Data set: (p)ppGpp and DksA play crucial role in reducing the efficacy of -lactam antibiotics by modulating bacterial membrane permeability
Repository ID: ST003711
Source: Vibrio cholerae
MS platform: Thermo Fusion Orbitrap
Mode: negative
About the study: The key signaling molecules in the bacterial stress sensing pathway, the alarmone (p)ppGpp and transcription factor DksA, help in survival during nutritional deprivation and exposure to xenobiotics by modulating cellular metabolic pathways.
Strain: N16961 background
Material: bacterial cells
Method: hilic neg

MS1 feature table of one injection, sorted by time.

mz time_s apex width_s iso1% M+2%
408.9115 427 5.4e5 7 8 25
338.9293 427 4.3e5 7 7 23
506.8885 427 2.8e5 7 11 34
294.9032 427 2.5e5 11 6 21
548.8992 427 2.1e5 7 - -
392.8802 427 2.1e5 9 7 27
240.9524 427 2.1e5 7 5 17
132.9463 427 2.0e5 19 - -
436.9064 427 1.9e5 7 - -
588.8344 427 1.6e5 7 13 43
490.8573 427 1.5e5 9 11 33
128.9594 427 1.4e5 11 - -
686.8114 427 1.3e5 7 15 51
296.9188 427 1.3e5 9 - -
394.8958 427 1.2e5 7 9 29
550.8973 427 7.9e4 7 - -
492.8728 427 7.8e4 7 - -
646.8764 427 7.3e4 7 - -
534.8836 427 7.1e4 7 - -
134.9433 427 6.0e4 43 - -
238.9940 430 5.1e5 5 6 8
336.9711 430 4.5e5 7 - -
434.9482 430 1.6e5 7 - -
322.9554 430 9.0e4 7 - -
224.9783 430 7.9e4 5 - -
320.9971 432 8.5e5 7 7 7
278.9866 432 2.9e5 5 - -
360.9897 432 2.5e5 7 - -
306.9815 432 1.7e5 5 - -
179.0380 432 6.7e4 11 - -
388.9846 434 1.4e5 7 - -
470.9877 434 1.0e5 7 - -
166.9836 434 8.6e4 9 - -
112.9855 436 2.0e5 18 - -
118.9694 436 1.2e5 35 - -
141.0167 437 8.2e7 9 4 -
127.0011 437 7.0e6 11 3 -
116.9723 437 4.1e5 34 - -
248.9970 437 1.7e5 21 - -
331.0002 439 2.6e5 21 10 -
141.4634 439 1.2e5 20 - -
762.9615 439 1.0e5 18 - -
614.9864 439 1.0e5 20 - -
586.9744 439 8.7e4 16 - -
680.9584 439 7.3e4 21 - -
141.0320 441 1.4e6 9 - -
141.0342 441 1.2e6 7 - -
141.0356 441 1.1e6 11 - -
141.0369 441 1.1e6 11 - -
141.0378 441 1.0e6 9 - -
140.9963 441 1.0e6 12 - -
141.0390 441 9.6e5 7 - -
140.9955 441 9.6e5 11 - -
141.0414 441 8.8e5 12 - -
140.9940 441 8.6e5 11 - -
140.9927 441 8.4e5 7 - -
140.9914 441 7.9e5 12 - -
140.9878 441 7.0e5 11 - -
140.9855 441 6.4e5 11 - -
141.0547 441 5.4e5 7 - -
140.9710 441 4.4e5 16 - -
141.0667 441 4.1e5 11 - -
141.0680 441 4.0e5 12 - -
140.9449 441 3.0e5 12 - -
141.1144 441 2.2e5 12 - -
305.0893 441 2.2e5 9 - -
304.9577 441 2.1e5 11 - -
358.9951 441 2.0e5 20 15 -
140.9175 441 2.0e5 11 - -
560.9782 441 2.0e5 18 16 -
140.9159 441 2.0e5 7 - -
140.9124 441 1.9e5 11 - -
304.9540 441 1.9e5 9 - -
386.9372 441 1.8e5 7 - -
386.9320 441 1.8e5 11 - -
387.1207 441 1.7e5 9 - -
413.0033 441 1.7e5 20 - -
550.9484 441 1.4e5 5 - -
127.0011 443 7.4e6 12 3 1
276.9919 443 2.0e5 20 - -
362.9820 443 1.9e5 20 11 35
495.0063 443 1.4e5 18 - -
440.9983 443 1.3e5 18 - -
844.9648 443 1.3e5 16 21 -
478.9749 443 1.3e5 18 - -
690.9921 443 1.2e5 12 20 -
140.5722 443 1.1e5 20 - -
264.0161 443 1.1e5 21 26 -
696.9896 443 9.2e4 20 - -
627.9761 443 9.1e4 16 46 -
860.9958 443 7.1e4 16 - -
140.5738 443 6.0e4 14 - -
141.0168 445 1.0e8 12 4 1
291.0076 445 3.4e6 18 7 2
455.0138 445 2.0e6 18 12 3
345.0157 445 2.0e6 20 10 2
209.0044 445 1.4e6 20 5 1
574.9936 445 1.2e6 16 14 3
410.9876 445 6.3e5 20 10 3
697.9985 445 2.4e5 12 43 -
